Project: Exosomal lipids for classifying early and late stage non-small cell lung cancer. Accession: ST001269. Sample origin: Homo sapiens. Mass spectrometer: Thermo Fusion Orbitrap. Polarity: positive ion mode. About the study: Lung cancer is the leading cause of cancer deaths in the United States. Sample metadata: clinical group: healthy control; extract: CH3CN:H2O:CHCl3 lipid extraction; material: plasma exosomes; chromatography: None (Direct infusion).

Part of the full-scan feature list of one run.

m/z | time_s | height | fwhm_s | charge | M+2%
528.393 | 52 | 2.3e4 | 27 | - | -
447.904 | 63 | 5.2e4 | 75 | - | -
651.866 | 63 | 5.0e4 | 70 | - | -
600.882 | 63 | 4.3e4 | 27 | - | -
719.854 | 63 | 4.2e4 | 27 | - | -
703.867 | 63 | 4.1e4 | 27 | - | -
906.826 | 63 | 3.9e4 | 59 | - | -
765.836 | 63 | 3.8e4 | 32 | - | -
736.857 | 63 | 3.7e4 | 49 | - | -
776.807 | 63 | 3.4e4 | 32 | - | -
409.312 | 63 | 3.2e4 | 38 | - | -
561.874 | 63 | 3.2e4 | 32 | - | -
624.236 | 84 | 1.2e5 | 38 | - | -
550.217 | 84 | 1.0e5 | 43 | - | -
698.255 | 84 | 7.0e4 | 27 | - | -
476.199 | 84 | 4.6e4 | 65 | - | -
301.329 | 90 | 2.8e4 | 49 | - | -
597.426 | 95 | 3.7e4 | 70 | - | -
441.413 | 95 | 2.9e4 | 59 | - | -
641.149 | 101 | 4.8e4 | 81 | - | -
709.136 | 101 | 4.1e4 | 81 | - | -
428.410 | 101 | 3.2e4 | 54 | - | -
578.338 | 101 | 3.2e4 | 49 | - | -
238.144 | 101 | 2.6e4 | 54 | - | -
584.357 | 106 | 3.7e4 | 32 | - | -
345.231 | 111 | 9.7e4 | 70 | - | -
430.265 | 111 | 7.4e4 | 65 | - | -
315.309 | 111 | 5.6e4 | 92 | - | -
608.473 | 111 | 4.9e4 | 59 | - | -
744.510 | 111 | 4.5e4 | 48 | - | -
305.288 | 111 | 4.4e4 | 59 | - | -
553.459 | 111 | 4.1e4 | 75 | - | -
200.237 | 111 | 4.0e4 | 59 | - | -
331.304 | 111 | 2.9e4 | 49 | - | -
283.175 | 117 | 1.5e5 | 70 | - | -
648.380 | 117 | 1.4e5 | 54 | - | -
906.710 | 117 | 6.4e4 | 59 | 1 | -
652.500 | 117 | 4.0e4 | 76 | - | -
631.449 | 117 | 3.3e4 | 38 | - | -
411.223 | 117 | 3.2e4 | 32 | - | -
548.504 | 122 | 2.3e5 | 65 | 1 | -
272.258 | 122 | 1.6e5 | 59 | - | -
332.316 | 122 | 1.3e5 | 65 | - | -
473.399 | 122 | 1.1e5 | 32 | - | -
569.454 | 122 | 9.4e4 | 59 | 1 | -
189.164 | 122 | 8.5e4 | 32 | - | -
652.412 | 122 | 7.6e4 | 65 | - | -
518.317 | 122 | 6.0e4 | 54 | - | -
1215.288 | 122 | 5.8e4 | 32 | - | -
404.329 | 122 | 5.6e4 | 22 | - | -
305.172 | 122 | 5.5e4 | 54 | - | -
258.159 | 122 | 5.3e4 | 38 | - | -
538.431 | 122 | 5.1e4 | 27 | - | -
229.272 | 122 | 5.0e4 | 70 | - | -
731.741 | 122 | 4.7e4 | 43 | - | -
612.101 | 122 | 3.9e4 | 22 | 3 | -
505.425 | 122 | 3.9e4 | 32 | - | -
205.122 | 122 | 3.8e4 | 27 | - | -
421.259 | 122 | 3.8e4 | 54 | - | -
788.537 | 122 | 3.6e4 | 43 | - | -
300.253 | 122 | 3.5e4 | 59 | - | -
219.174 | 127 | 3.0e6 | 43 | 1 | -
195.102 | 127 | 2.8e6 | 71 | 1 | -
244.263 | 127 | 2.1e6 | 65 | 1 | -
388.254 | 127 | 1.3e6 | 54 | 1 | -
432.280 | 127 | 1.3e6 | 54 | 1 | -
476.307 | 127 | 1.1e6 | 54 | 1 | -
316.321 | 127 | 1.0e6 | 70 | 1 | -
344.228 | 127 | 8.7e5 | 59 | - | -
272.295 | 127 | 8.0e5 | 65 | 1 | -
520.333 | 127 | 7.4e5 | 59 | 1 | -
529.462 | 127 | 6.6e5 | 38 | 1 | -
289.293 | 127 | 6.5e5 | 75 | 1 | -
564.359 | 127 | 4.9e5 | 59 | 1 | -
300.202 | 127 | 4.6e5 | 65 | - | -
736.543 | 127 | 3.6e5 | 59 | 1 | 10
239.149 | 127 | 3.5e5 | 70 | - | -
283.190 | 127 | 3.5e5 | 32 | 1 | -
327.201 | 127 | 3.3e5 | 54 | - | -
223.133 | 127 | 2.9e5 | 32 | - | -
304.285 | 127 | 2.8e5 | 65 | - | -
560.328 | 127 | 2.7e5 | 54 | 1 | -
516.302 | 127 | 2.6e5 | 54 | 1 | -
694.496 | 127 | 2.6e5 | 32 | 1 | -
331.224 | 127 | 2.6e5 | 38 | 1 | -
701.410 | 127 | 2.2e5 | 38 | 1 | -
371.228 | 127 | 2.2e5 | 59 | - | -
604.354 | 127 | 2.2e5 | 59 | 1 | -
472.275 | 127 | 2.2e5 | 54 | - | -
349.178 | 127 | 2.1e5 | 27 | - | -
578.514 | 127 | 2.1e5 | 32 | 1 | -
256.175 | 127 | 2.0e5 | 70 | - | -
207.174 | 127 | 1.9e5 | 54 | - | -
608.385 | 127 | 1.9e5 | 59 | 1 | -
241.143 | 127 | 1.8e5 | 27 | - | -
161.096 | 127 | 1.5e5 | 48 | - | -
583.470 | 127 | 1.4e5 | 54 | 1 | -
271.274 | 127 | 1.4e5 | 65 | - | -
217.084 | 127 | 1.3e5 | 54 | - | -
428.249 | 127 | 1.3e5 | 48 | - | -
265.180 | 127 | 1.3e5 | 43 | - | -
376.298 | 127 | 1.3e5 | 27 | - | -
822.482 | 127 | 1.1e5 | 32 | - | -
275.162 | 127 | 1.1e5 | 54 | - | -
302.269 | 127 | 1.0e5 | 65 | - | -
696.607 | 127 | 1.0e5 | 32 | - | -
415.254 | 127 | 9.9e4 | 54 | - | -
300.290 | 127 | 9.7e4 | 59 | - | -
309.206 | 127 | 9.3e4 | 43 | - | -
203.143 | 127 | 9.2e4 | 38 | - | -
692.406 | 127 | 8.9e4 | 59 | - | -
209.154 | 127 | 8.9e4 | 59 | - | -
564.499 | 127 | 8.6e4 | 38 | - | -
474.291 | 127 | 7.9e4 | 65 | - | -
291.195 | 127 | 7.1e4 | 43 | - | -
606.546 | 127 | 7.1e4 | 54 | - | -
295.227 | 127 | 7.0e4 | 43 | - | -
291.136 | 127 | 7.0e4 | 27 | - | -
207.102 | 127 | 6.8e4 | 43 | - | -
205.159 | 127 | 6.8e4 | 65 | - | -
384.223 | 127 | 6.6e4 | 54 | - | -
562.343 | 127 | 6.4e4 | 59 | - | -
386.238 | 127 | 5.7e4 | 65 | - | -
223.169 | 127 | 5.7e4 | 38 | - | -
258.170 | 127 | 5.6e4 | 54 | - | -
683.491 | 127 | 5.5e4 | 59 | - | -
317.209 | 127 | 5.4e4 | 48 | - | -
211.096 | 127 | 5.1e4 | 48 | - | -
286.201 | 127 | 5.1e4 | 38 | - | -
199.133 | 127 | 4.9e4 | 59 | - | -
220.182 | 127 | 4.8e4 | 65 | - | -
201.089 | 127 | 4.8e4 | 54 | - | -
599.444 | 127 | 4.6e4 | 22 | - | -
299.306 | 127 | 4.6e4 | 65 | - | -
700.484 | 127 | 4.6e4 | 54 | - | -
177.091 | 127 | 4.5e4 | 32 | - | -
582.458 | 127 | 4.1e4 | 48 | - | -
228.232 | 127 | 4.0e4 | 70 | - | -
270.206 | 127 | 4.0e4 | 22 | - | -
459.280 | 127 | 3.9e4 | 65 | - | -
606.370 | 127 | 3.8e4 | 59 | - | -
367.196 | 127 | 3.6e4 | 22 | - | -
213.149 | 127 | 3.5e4 | 75 | - | -
342.212 | 127 | 3.3e4 | 32 | - | -
265.216 | 127 | 3.2e4 | 22 | - | -
193.122 | 133 | 3.1e6 | 32 | 1 | 10
202.078 | 133 | 2.8e6 | 81 | - | -
221.154 | 133 | 1.7e6 | 32 | 1 | -
255.159 | 133 | 6.5e5 | 32 | 1 | -
209.117 | 133 | 6.4e5 | 32 | 1 | -
249.185 | 133 | 5.8e5 | 32 | 1 | -
179.107 | 133 | 4.3e5 | 32 | - | -
692.480 | 133 | 3.9e5 | 43 | 1 | -
236.173 | 133 | 3.1e5 | 48 | - | -
333.204 | 133 | 3.0e5 | 48 | 1 | -
239.128 | 133 | 2.8e5 | 32 | - | -
217.159 | 133 | 2.8e5 | 48 | 1 | -
277.216 | 133 | 2.7e5 | 32 | - | -
225.112 | 133 | 2.6e5 | 32 | - | -
271.154 | 133 | 2.1e5 | 22 | - | -
303.193 | 133 | 2.1e5 | 32 | - | -
251.164 | 133 | 1.8e5 | 32 | - | -
237.149 | 133 | 1.8e5 | 27 | - | -
299.185 | 133 | 1.7e5 | 27 | - | -
269.138 | 133 | 1.6e5 | 27 | - | -
285.170 | 133 | 1.5e5 | 27 | - | -
191.107 | 133 | 1.5e5 | 32 | - | -
253.180 | 133 | 1.5e5 | 38 | - | -
281.211 | 133 | 1.4e5 | 27 | - | -
253.143 | 133 | 1.3e5 | 32 | - | -
269.175 | 133 | 1.3e5 | 27 | - | -
267.195 | 133 | 1.3e5 | 32 | - | -
313.201 | 133 | 1.2e5 | 32 | - | -
233.154 | 133 | 1.2e5 | 32 | - | -
225.149 | 133 | 1.2e5 | 32 | - | -
342.264 | 133 | 1.1e5 | 22 | - | -
267.159 | 133 | 1.1e5 | 32 | - | -
207.138 | 133 | 1.1e5 | 27 | - | -
263.164 | 133 | 1.0e5 | 38 | - | -
295.190 | 133 | 9.6e4 | 32 | - | -
311.222 | 133 | 9.5e4 | 32 | - | -
328.248 | 133 | 9.3e4 | 22 | - | -
227.128 | 133 | 9.3e4 | 43 | - | -
197.117 | 133 | 8.9e4 | 27 | - | -
281.175 | 133 | 8.6e4 | 32 | - | -
247.169 | 133 | 8.2e4 | 32 | - | -
369.384 | 133 | 8.1e4 | 54 | - | -
236.177 | 133 | 7.9e4 | 38 | - | -
211.133 | 133 | 7.7e4 | 32 | - | -
309.242 | 133 | 7.4e4 | 38 | - | -
279.232 | 133 | 7.4e4 | 43 | - | -
359.256 | 133 | 7.4e4 | 32 | - | -
297.170 | 133 | 7.2e4 | 32 | - | -
384.311 | 133 | 7.2e4 | 27 | - | -
257.138 | 133 | 7.0e4 | 32 | - | -
195.138 | 133 | 6.8e4 | 59 | - | -
279.195 | 133 | 6.7e4 | 38 | - | -
326.233 | 133 | 6.7e4 | 27 | - | -
223.096 | 133 | 6.6e4 | 38 | - | -
346.295 | 133 | 6.5e4 | 48 | - | -
564.447 | 133 | 6.3e4 | 71 | - | -
341.232 | 133 | 6.2e4 | 27 | - | -
325.201 | 133 | 6.0e4 | 27 | - | -
687.678 | 133 | 5.8e4 | 43 | - | -
289.177 | 133 | 5.7e4 | 38 | - | -
237.185 | 133 | 5.7e4 | 59 | - | -
181.122 | 133 | 5.7e4 | 70 | - | -
343.211 | 133 | 5.5e4 | 27 | - | -
327.217 | 133 | 5.5e4 | 32 | - | -
180.138 | 133 | 5.5e4 | 43 | - | -
310.238 | 133 | 5.4e4 | 70 | - | -
297.206 | 133 | 5.2e4 | 43 | - | -
283.154 | 133 | 5.2e4 | 65 | - | -
323.222 | 133 | 4.8e4 | 27 | - | -
293.211 | 133 | 4.8e4 | 38 | - | -
656.458 | 133 | 4.6e4 | 70 | - | -
355.220 | 133 | 4.4e4 | 38 | - | -
645.790 | 133 | 4.1e4 | 86 | - | -
202.078 | 150 | 5.5e5 | 23 | - | -
201.070 | 150 | 1.8e3 | 29 | - | -
203.085 | 155 | 1.4e5 | 23 | - | -
214.065 | 155 | 8.6e2 | 29 | - | -
190.065 | 155 | 8.2e2 | 29 | - | -
216.081 | 155 | 8.1e2 | 29 | - | -
202.078 | 161 | 5.7e5 | 18 | - | -
206.105 | 161 | 5.3e2 | 29 | - | -
202.074 | 167 | 1.2e3 | 29 | - | -
202.086 | 167 | 2.9e2 | 23 | - | -
193.122 | 185 | 5.1e5 | 22 | - | -
255.159 | 185 | 9.2e4 | 22 | - | -
221.154 | 190 | 3.0e5 | 22 | - | -
331.224 | 190 | 5.0e4 | 22 | - | -
598.848 | 190 | 4.7e4 | 216 | - | -
217.107 | 190 | 4.3e4 | 54 | - | -
616.816 | 190 | 3.7e4 | 65 | - | -
684.803 | 190 | 3.6e4 | 54 | - | -
750.793 | 190 | 3.6e4 | 60 | - | -
573.850 | 190 | 3.5e4 | 54 | - | -
562.520 | 190 | 2.8e4 | 92 | - | -
181.122 | 190 | 2.6e4 | 60 | - | -
353.266 | 190 | 2.2e4 | 38 | - | -
202.078 | 196 | 2.4e6 | 33 | - | -
624.847 | 196 | 2.6e5 | 200 | - | -
692.835 | 196 | 2.4e5 | 173 | 1 | -
488.872 | 196 | 2.2e5 | 200 | - | -
420.885 | 196 | 1.9e5 | 173 | - | -
216.923 | 196 | 1.2e5 | 65 | - | -
669.441 | 196 | 9.7e4 | 108 | 1 | -
828.810 | 196 | 7.9e4 | 227 | - | -
682.806 | 196 | 6.7e4 | 65 | - | -
554.463 | 196 | 6.3e4 | 103 | - | -
614.819 | 196 | 6.2e4 | 65 | - | -
560.872 | 196 | 5.9e4 | 59 | - | -
546.831 | 196 | 5.0e4 | 195 | - | -
243.942 | 196 | 4.2e4 | 119 | - | -
641.837 | 196 | 4.0e4 | 189 | - | -
595.868 | 196 | 3.9e4 | 124 | - | -
494.829 | 196 | 3.7e4 | 189 | - | -
336.927 | 196 | 3.7e4 | 49 | - | -
478.844 | 196 | 3.6e4 | 195 | - | -
734.823 | 196 | 3.3e4 | 54 | - | -
548.828 | 196 | 3.3e4 | 54 | - | -
601.764 | 196 | 3.0e4 | 27 | 3 | -
410.856 | 196 | 3.0e4 | 49 | - | -
1215.601 | 196 | 2.9e4 | 50 | - | -
426.841 | 196 | 2.8e4 | 70 | - | -
698.255 | 196 | 2.8e4 | 76 | - | -
533.205 | 196 | 2.8e4 | 54 | - | -
612.101 | 196 | 2.6e4 | 33 | - | -
363.930 | 196 | 2.6e4 | 49 | - | -
658.841 | 196 | 2.4e4 | 54 | - | -
227.955 | 196 | 2.4e4 | 54 | - | -
566.895 | 196 | 2.3e4 | 43 | - | -
557.863 | 196 | 2.3e4 | 49 | - | -
480.841 | 196 | 2.2e4 | 54 | - | -
462.873 | 196 | 2.1e4 | 49 | - | -
258.170 | 196 | 2.0e4 | 32 | - | -
762.819 | 201 | 4.3e4 | 146 | - | -
229.216 | 201 | 4.1e4 | 59 | - | -
799.830 | 201 | 3.2e4 | 54 | - | -
637.854 | 201 | 2.8e4 | 54 | - | -
803.559 | 201 | 2.6e4 | 54 | - | -
752.790 | 201 | 2.5e4 | 27 | - | -
296.295 | 201 | 2.3e4 | 33 | - | -
223.169 | 201 | 2.0e4 | 38 | - | -
726.828 | 201 | 2.0e4 | 27 | - | -
631.449 | 201 | 1.8e4 | 33 | - | -
566.889 | 206 | 8.0e5 | 205 | - | -
770.851 | 206 | 2.3e5 | 205 | 1 | -
492.884 | 206 | 5.5e4 | 221 | - | -
562.816 | 206 | 4.9e4 | 195 | - | -
217.180 | 206 | 4.3e4 | 162 | - | -
424.897 | 206 | 3.7e4 | 119 | - | -
354.895 | 206 | 3.4e4 | 49 | - | -
369.199 | 206 | 3.3e4 | 76 | - | -
236.209 | 206 | 3.0e4 | 54 | - | -
476.199 | 206 | 2.9e4 | 81 | - | -
284.910 | 206 | 2.7e4 | 38 | - | -
232.908 | 206 | 2.6e4 | 43 | - | -
397.230 | 206 | 2.4e4 | 65 | - | -
217.195 | 206 | 2.3e4 | 49 | - | -
636.880 | 206 | 2.3e4 | 38 | - | -
226.951 | 212 | 9.8e5 | 221 | - | -
430.914 | 212 | 8.2e5 | 205 | 1 | -
498.901 | 212 | 7.0e5 | 205 | - | -
362.926 | 212 | 5.0e5 | 205 | - | -
352.898 | 212 | 1.1e5 | 173 | - | -
668.870 | 212 | 6.6e4 | 189 | - | -
629.862 | 212 | 5.7e4 | 189 | - | -
422.882 | 212 | 5.6e4 | 248 | - | -
368.883 | 212 | 5.2e4 | 221 | - | -
896.797 | 212 | 3.7e4 | 178 | - | -
527.881 | 212 | 2.9e4 | 54 | - | -
804.845 | 212 | 2.8e4 | 54 | - | -
1215.741 | 212 | 2.5e4 | 44 | - | -
1215.747 | 217 | 4.0e4 | 43 | - | -
202.078 | 223 | 2.5e6 | 22 | - | -
663.855 | 223 | 4.8e4 | 162 | - | -
329.243 | 223 | 3.3e4 | 146 | - | -
679.627 | 223 | 2.3e4 | 60 | - | -
631.116 | 223 | 2.2e4 | 65 | - | -
676.864 | 228 | 8.2e4 | 97 | - | -
300.895 | 228 | 4.1e4 | 199 | - | -
288.922 | 228 | 3.2e4 | 49 | - | -
444.405 | 228 | 2.9e4 | 59 | - | -
636.121 | 228 | 2.7e4 | 38 | - | -
650.850 | 228 | 2.6e4 | 38 | - | -
238.144 | 228 | 2.2e4 | 27 | - | -
561.874 | 233 | 3.9e4 | 119 | - | -
475.415 | 233 | 3.3e4 | 98 | - | -
357.067 | 233 | 2.5e4 | 54 | - | -
553.459 | 239 | 1.4e5 | 103 | - | -
807.511 | 239 | 3.2e4 | 65 | - | -
1210.813 | 239 | 3.0e4 | 86 | - | -
563.467 | 239 | 2.8e4 | 32 | - | -
874.728 | 239 | 2.7e4 | 65 | - | -
548.504 | 244 | 6.0e5 | 151 | 1 | 6
685.415 | 244 | 3.1e5 | 264 | 1 | 12
569.433 | 244 | 1.0e5 | 237 | - | -
604.566 | 244 | 5.8e4 | 108 | - | -
284.295 | 244 | 4.0e4 | 92 | - | -
217.107 | 244 | 3.0e4 | 38 | - | -
811.561 | 244 | 2.9e4 | 87 | - | -
185.154 | 244 | 2.9e4 | 76 | - | -
1216.750 | 244 | 2.7e4 | 65 | - | -
551.632 | 244 | 2.5e4 | 87 | - | -
854.584 | 244 | 2.5e4 | 92 | - | -
1215.254 | 250 | 4.6e4 | 65 | - | -
343.055 | 250 | 2.7e4 | 70 | - | -
274.274 | 250 | 2.7e4 | 75 | - | -
832.241 | 250 | 2.6e4 | 75 | - | -
420.319 | 250 | 2.6e4 | 70 | - | -
1058.919 | 255 | 4.2e4 | 135 | - | -
621.445 | 255 | 2.9e4 | 43 | - | -
835.757 | 255 | 2.4e4 | 98 | - | -
202.078 | 260 | 2.6e6 | 49 | - | -
242.284 | 260 | 3.1e4 | 167 | - | -
199.133 | 260 | 2.9e4 | 54 | - | -
442.301 | 260 | 2.8e4 | 43 | - | -
906.826 | 266 | 6.1e4 | 210 | - | -
736.857 | 266 | 5.2e4 | 141 | - | -
193.159 | 266 | 3.7e4 | 124 | - | -
269.267 | 266 | 3.2e4 | 119 | - | -
843.583 | 266 | 3.2e4 | 135 | - | -
242.211 | 266 | 2.9e4 | 102 | - | -
372.347 | 266 | 2.7e4 | 38 | - | -
227.201 | 266 | 2.6e4 | 97 | - | -
697.849 | 271 | 5.2e4 | 157 | - | -
731.843 | 271 | 4.5e4 | 140 | - | -
337.308 | 271 | 4.4e4 | 211 | - | -
804.844 | 271 | 3.9e4 | 38 | - | -
737.167 | 271 | 3.8e4 | 157 | - | -
287.222 | 271 | 3.4e4 | 146 | - | -
805.155 | 271 | 3.3e4 | 135 | - | -
505.174 | 271 | 3.1e4 | 151 | - | -
186.149 | 271 | 3.1e4 | 135 | - | -
336.927 | 271 | 3.1e4 | 59 | - | -
433.241 | 271 | 3.0e4 | 54 | - | -
187.133 | 271 | 2.5e4 | 38 | - | -
458.322 | 271 | 2.5e4 | 98 | - | -
1057.916 | 276 | 5.3e4 | 248 | - | -
1215.745 | 276 | 5.0e4 | 32 | - | -
538.539 | 276 | 4.1e4 | 124 | - | -
485.290 | 276 | 3.6e4 | 162 | - | -
436.309 | 276 | 3.0e4 | 59 | - | -
242.248 | 276 | 2.7e4 | 86 | - | -
799.831 | 276 | 2.4e4 | 38 | - | -
490.870 | 282 | 7.2e4 | 173 | - | -
630.804 | 282 | 4.6e4 | 216 | - | -
771.854 | 282 | 4.1e4 | 49 | - | -
974.813 | 282 | 4.1e4 | 156 | - | -
664.887 | 282 | 4.0e4 | 162 | - | -
530.861 | 282 | 3.6e4 | 146 | - | -
197.154 | 282 | 2.9e4 | 129 | - | -
548.828 | 282 | 2.9e4 | 49 | - | -
227.955 | 282 | 2.8e4 | 38 | - | -
608.877 | 287 | 1.6e5 | 140 | - | -
719.854 | 287 | 8.0e4 | 75 | - | -
612.181 | 287 | 4.2e4 | 199 | - | -
698.791 | 287 | 3.2e4 | 130 | - | -
